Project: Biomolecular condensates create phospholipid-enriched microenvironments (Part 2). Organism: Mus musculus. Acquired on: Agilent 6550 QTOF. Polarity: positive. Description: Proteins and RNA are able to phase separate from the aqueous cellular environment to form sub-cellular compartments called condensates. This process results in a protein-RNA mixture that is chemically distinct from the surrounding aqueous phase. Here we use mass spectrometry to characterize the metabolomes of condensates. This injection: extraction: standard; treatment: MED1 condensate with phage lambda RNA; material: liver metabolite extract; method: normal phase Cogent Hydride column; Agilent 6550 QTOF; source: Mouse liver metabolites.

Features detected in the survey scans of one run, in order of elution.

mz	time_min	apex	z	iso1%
396.4	1.21	9.2e3	-	-
496.5	1.21	8.7e3	-	-
95.1	1.22	3.4e4	-	-
225.2	1.22	3.3e4	-	-
402.3	1.22	3.2e4	-	-
230.2	1.22	3.2e4	-	-
183.1	1.22	3.1e4	-	-
339.3	1.22	3.1e4	1	37
197.1	1.22	3.1e4	-	-
232.2	1.22	2.9e4	-	-
211.2	1.22	2.9e4	-	-
384.3	1.22	2.9e4	-	-
385.3	1.22	2.9e4	1	38
251.2	1.22	2.7e4	-	-
399.3	1.22	2.6e4	-	-
202.1	1.22	2.4e4	-	-
281.2	1.22	2.3e4	-	-
316.1	1.22	2.2e4	-	-
314.2	1.22	2.0e4	-	-
395.4	1.22	1.9e4	-	-
428.4	1.22	1.7e4	-	-
409.4	1.22	1.5e4	-	-
253.1	1.22	1.5e4	-	-
171.1	1.22	1.5e4	-	-
816.4	1.22	1.4e4	-	-
423.4	1.22	1.4e4	-	-
845.3	1.22	1.3e4	-	-
290.2	1.22	1.3e4	-	-
509.5	1.22	1.3e4	-	-
292.2	1.22	1.2e4	-	-
163.1	1.22	1.2e4	-	-
470.4	1.22	1.1e4	-	-
179.1	1.22	1.1e4	-	-
135.1	1.22	1.1e4	-	-
451.5	1.22	1.0e4	-	-
109.1	1.22	1.0e4	-	-
186.1	1.22	9.9e3	-	-
173.1	1.22	9.8e3	-	-
479.5	1.22	9.3e3	-	-
523.5	1.22	9.0e3	-	-
253.2	1.24	3.4e4	-	-
302.2	1.24	2.9e4	-	-
137.1	1.24	2.4e4	-	-
538.3	1.24	2.2e4	-	-
517.3	1.24	1.8e4	-	-
437.4	1.24	1.1e4	-	-
91.1	1.24	1.1e4	-	-
711.3	1.27	2.1e4	-	-
773.6	1.27	9.9e3	-	-
918.4	1.27	9.2e3	-	-
219.2	1.29	1.5e4	-	-
1337.1	1.31	1.3e4	-	-
1355.5	1.31	1.1e4	-	-
1356.0	1.31	1.0e4	-	-
1201.4	1.31	7.6e3	-	-
586.4	1.32	1.8e4	-	-
607.4	1.32	1.3e4	1	58
679.4	1.32	9.4e3	-	-
569.4	1.34	1.6e4	-	-
627.3	1.34	7.0e3	-	-
923.3	1.36	3.4e4	1	59
171.1	1.36	3.3e4	-	-
353.3	1.36	3.2e4	-	-
930.4	1.36	2.5e4	1	56
1152.4	1.36	1.8e4	1	62
403.3	1.36	1.6e4	-	-
583.4	1.36	1.5e4	-	-
695.4	1.36	1.4e4	-	-
363.3	1.36	1.3e4	-	-
604.5	1.36	1.2e4	-	-
342.3	1.37	3.0e4	-	-
381.3	1.37	2.8e4	1	39
91.1	1.37	2.8e4	-	-
367.3	1.37	2.6e4	-	-
205.1	1.37	2.5e4	-	-
263.2	1.37	2.5e4	-	-
414.4	1.37	2.1e4	-	-
343.3	1.37	2.0e4	-	-
251.2	1.37	1.9e4	-	-
423.4	1.37	1.7e4	-	-
358.3	1.37	1.5e4	-	-
384.3	1.37	1.3e4	-	-
472.3	1.37	1.3e4	-	-
442.4	1.37	1.2e4	-	-
467.4	1.37	1.1e4	-	-
465.4	1.37	1.0e4	-	-
331.3	1.37	8.1e3	-	-
363.3	1.37	7.7e3	-	-
279.2	1.39	3.1e4	-	-
360.3	1.39	2.5e4	-	-
397.3	1.39	2.4e4	-	-
369.3	1.39	2.2e4	-	-
309.2	1.39	2.1e4	-	-
221.1	1.39	2.1e4	-	-
351.3	1.39	1.8e4	-	-
427.4	1.39	1.6e4	-	-
428.4	1.39	1.6e4	-	-
365.3	1.39	1.4e4	-	-
400.3	1.39	1.3e4	-	-
481.4	1.39	1.2e4	-	-
412.3	1.39	1.2e4	-	-
441.4	1.39	1.2e4	-	-
335.3	1.39	1.0e4	-	-
472.4	1.39	9.3e3	-	-
133.1	1.41	3.3e4	-	-
684.6	1.41	2.2e4	-	-
149.1	1.41	2.0e4	-	-
265.2	1.41	1.8e4	-	-
427.2	1.42	2.3e4	-	-
398.2	1.44	3.4e4	-	-
337.3	1.44	2.5e4	-	-
728.6	1.44	2.1e4	-	-
272.2	1.46	3.1e4	-	-
323.3	1.46	3.0e4	-	-
424.3	1.46	2.9e4	-	-
337.3	1.46	2.7e4	-	-
309.2	1.46	2.7e4	-	-
109.1	1.46	2.5e4	-	-
321.3	1.46	2.0e4	-	-
223.1	1.46	1.8e4	-	-
407.3	1.46	1.2e4	-	-
242.2	1.47	3.4e4	-	-
309.3	1.47	3.2e4	-	-
328.3	1.47	2.6e4	-	-
175.1	1.47	2.5e4	-	-
224.2	1.47	2.3e4	-	-
277.2	1.47	1.8e4	-	-
501.3	1.47	1.7e4	-	-
673.7	1.47	1.6e4	-	-
328.2	1.49	2.6e4	-	-
212.2	1.49	2.4e4	-	-
317.2	1.49	2.2e4	-	-
335.3	1.49	1.6e4	-	-
722.5	1.49	1.5e4	-	-
147.1	1.49	1.4e4	-	-
399.4	1.49	1.3e4	-	-
253.2	1.50	3.4e4	-	-
473.3	1.50	2.9e4	-	-
410.4	1.50	2.9e4	-	-
409.3	1.50	2.8e4	-	-
348.2	1.50	2.4e4	-	-
364.4	1.50	2.3e4	-	-
378.3	1.50	2.3e4	-	-
309.2	1.50	2.2e4	-	-
329.2	1.50	2.2e4	-	-
518.3	1.50	2.0e4	-	-
119.1	1.50	1.7e4	-	-
326.3	1.50	1.5e4	-	-
379.3	1.50	1.1e4	-	-
121.1	1.52	3.1e4	-	-
332.3	1.52	3.1e4	-	-
357.3	1.52	3.0e4	-	-
256.3	1.52	2.7e4	-	-
274.2	1.52	2.7e4	-	-
279.2	1.52	2.6e4	-	-
411.4	1.52	2.1e4	-	-
302.2	1.52	2.1e4	-	-
286.2	1.52	2.0e4	-	-
260.2	1.52	1.8e4	-	-
281.1	1.52	1.8e4	-	-
155.1	1.52	1.5e4	-	-
304.2	1.52	1.3e4	-	-
303.2	1.52	1.2e4	-	-
149.1	1.52	1.1e4	-	-
191.2	1.54	3.4e4	-	-
301.2	1.54	2.4e4	-	-
384.3	1.54	2.2e4	-	-
332.2	1.54	2.2e4	-	-
356.3	1.54	2.1e4	-	-
295.2	1.54	2.1e4	-	-
284.3	1.54	2.1e4	-	-
135.1	1.54	2.1e4	-	-
414.3	1.54	1.9e4	-	-
416.3	1.54	1.9e4	-	-
197.2	1.54	1.8e4	-	-
216.1	1.54	1.8e4	-	-
207.1	1.54	1.6e4	-	-
430.4	1.54	1.6e4	-	-
221.1	1.54	1.5e4	-	-
107.1	1.54	1.5e4	-	-
139.1	1.54	1.5e4	-	-
335.3	1.54	1.5e4	-	-
270.2	1.54	1.4e4	-	-
324.3	1.54	1.4e4	-	-
365.3	1.54	1.3e4	-	-
319.2	1.54	1.3e4	-	-
344.2	1.54	1.2e4	-	-
185.2	1.54	1.2e4	-	-
330.2	1.54	1.1e4	-	-
298.3	1.55	3.5e4	-	-
314.3	1.55	2.8e4	-	-
237.2	1.55	2.5e4	-	-
251.2	1.55	2.4e4	-	-
428.4	1.55	2.3e4	-	-
215.1	1.55	2.2e4	-	-
398.4	1.55	2.1e4	-	-
288.2	1.55	2.0e4	-	-
199.2	1.55	1.9e4	-	-
322.3	1.55	1.8e4	-	-
392.3	1.55	1.8e4	-	-
